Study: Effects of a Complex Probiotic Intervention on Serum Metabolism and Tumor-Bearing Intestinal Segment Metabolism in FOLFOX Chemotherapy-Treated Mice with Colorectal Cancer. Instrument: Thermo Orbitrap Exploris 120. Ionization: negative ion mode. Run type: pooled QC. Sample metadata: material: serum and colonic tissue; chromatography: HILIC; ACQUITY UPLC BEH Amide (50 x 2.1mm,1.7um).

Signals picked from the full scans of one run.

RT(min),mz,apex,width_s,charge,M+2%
0.22,206.952,1.6e6,3,-,-
0.22,563.280,1.3e6,2,-,-
0.22,338.041,7.0e5,4,-,-
0.22,249.957,3.8e5,2,-,-
0.22,96.959,2.6e5,3,-,-
0.23,257.138,1.9e6,4,-,-
0.23,417.209,1.8e6,2,-,-
0.23,250.144,1.6e6,4,-,-
0.23,353.032,1.5e6,4,-,-
0.23,183.013,1.4e6,3,-,-
0.23,407.186,1.3e6,3,-,-
0.23,252.072,1.1e6,4,-,-
0.23,393.063,1.1e6,3,-,-
0.23,509.329,7.3e5,2,-,-
0.24,126.904,2.1e6,5,-,-
0.24,337.183,1.8e6,3,-,-
0.24,521.292,1.8e6,4,-,-
0.24,323.167,1.8e6,4,-,-
0.24,179.056,9.9e5,3,-,-
0.24,245.048,8.6e5,3,-,-
0.25,82.908,2.1e6,2,-,-
0.25,817.209,2.1e6,2,-,-
0.25,300.025,2.0e6,3,-,-
0.25,236.095,1.8e6,3,-,-
0.25,574.448,1.6e6,3,-,-
0.25,868.183,1.5e6,3,-,-
0.25,197.020,1.2e6,3,-,-
0.25,302.055,1.2e6,3,-,-
0.25,245.012,4.9e5,6,-,-
0.26,249.006,1.8e6,9,-,-
0.26,247.027,1.7e6,4,-,-
0.26,261.006,9.2e5,3,-,-
0.26,153.022,7.4e5,3,-,-
0.28,211.133,2.1e6,4,-,-
0.28,276.028,1.8e6,9,-,-
0.28,565.281,1.7e6,2,-,-
0.28,523.307,1.5e6,2,-,-
0.28,254.012,1.1e6,2,-,-
0.28,497.292,9.4e5,3,-,-
0.28,137.986,6.2e5,4,-,-
0.29,82.954,1.8e6,5,-,-
0.29,75.008,1.4e6,3,-,-
0.29,99.007,1.3e6,5,-,-
0.31,315.253,1.8e6,2,-,-
0.31,293.211,1.8e6,3,-,-
0.31,293.247,1.7e6,2,-,-
0.31,336.298,1.6e6,2,-,-
0.31,319.263,1.3e6,5,-,-
0.32,659.526,1.7e6,5,-,-
0.32,1112.821,8.4e5,3,-,-
0.33,421.258,2.1e6,6,-,-
0.33,283.056,8.8e5,4,-,-
0.33,203.045,8.7e5,6,-,-
0.34,404.182,2.0e6,2,-,-
0.34,412.209,1.9e6,3,-,-
0.34,154.036,1.2e6,5,-,-
0.34,75.808,1.1e6,5,-,-
0.34,251.029,9.4e5,6,-,-
0.34,423.219,9.3e5,7,-,-
0.34,409.234,8.8e5,4,-,-
0.34,391.260,8.4e5,3,-,-
0.34,401.208,7.2e5,10,-,-
0.34,156.004,7.1e5,7,-,-
0.34,100.933,7.1e5,3,-,-
0.35,353.232,1.8e6,3,-,-
0.35,267.113,1.1e6,3,-,-
0.35,428.182,1.1e6,3,-,-
0.35,349.203,8.9e5,5,-,-
0.35,271.060,6.3e5,3,-,-
0.35,164.986,6.2e5,5,-,-
0.35,441.265,5.9e5,5,-,-
0.36,70.164,2.0e6,3,-,-
0.36,677.452,1.9e6,3,-,-
0.36,263.022,1.9e6,3,-,-
0.36,794.502,1.3e6,4,-,-
0.36,693.426,1.2e6,3,-,-
0.36,429.192,1.1e6,3,-,-
0.36,304.258,1.0e6,3,-,-
0.36,843.513,8.4e5,4,-,-
0.36,845.528,7.1e5,3,-,-
0.36,621.426,7.0e5,4,-,-
0.36,824.549,5.1e5,3,-,-
0.37,95.952,1.8e6,3,-,-
0.37,645.425,1.7e6,3,1,-
0.37,171.056,1.5e6,5,-,-
0.37,427.178,1.1e6,3,-,-
0.37,327.288,3.8e5,5,-,-
0.39,88.004,2.1e6,4,-,-
0.39,442.243,1.7e6,3,-,-
0.39,397.258,1.6e6,3,-,-
0.39,249.185,1.5e6,4,-,-
0.39,206.045,1.4e6,3,-,-
0.39,255.254,1.1e6,6,-,-
0.39,223.169,8.7e5,3,-,-
0.39,474.260,8.4e5,6,-,-
0.39,86.024,8.1e5,3,-,-
0.39,520.245,6.9e5,3,-,-
0.39,121.971,6.7e5,7,-,-
0.40,399.273,1.8e6,3,-,-
0.40,316.134,1.8e6,3,2,-
